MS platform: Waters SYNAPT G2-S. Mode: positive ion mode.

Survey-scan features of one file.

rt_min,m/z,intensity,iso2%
8.11,325.198,4.5e2,-
8.17,367.245,8.0e2,-
8.17,226.159,2.9e2,-
8.17,138.980,2.1e2,-
8.17,285.133,2.0e2,-
8.24,395.240,1.4e3,-
8.24,339.251,9.8e2,-
8.24,174.082,2.7e2,-
8.24,138.104,2.6e2,-
8.24,159.117,2.4e2,-
8.24,149.116,1.7e2,-
8.24,101.958,1.7e2,-
8.30,402.357,2.0e3,-
8.30,286.312,1.2e3,-
8.30,271.187,1.2e3,-
8.30,436.344,8.8e2,-
8.30,126.960,6.3e2,-
8.30,291.194,4.0e2,-
8.30,143.982,3.5e2,-
8.30,299.220,3.1e2,-
8.30,116.973,2.6e2,-
8.38,320.257,9.5e2,-
8.38,304.299,8.7e2,-
8.38,321.203,6.0e2,-
8.38,365.230,3.3e2,-
8.38,284.330,2.7e2,-
8.38,125.972,2.5e2,-
8.38,134.068,2.4e2,-
8.38,125.071,1.9e2,-
8.44,326.378,2.0e3,-
8.44,243.135,7.2e2,-
8.44,165.991,5.5e2,-
8.44,105.955,3.6e2,-
8.44,321.240,2.2e2,-
8.44,140.997,2.2e2,-
8.44,150.102,2.0e2,-
8.52,124.965,1.2e3,-
8.52,263.199,1.1e3,-
8.52,385.179,1.0e3,-
8.52,317.121,5.9e2,-
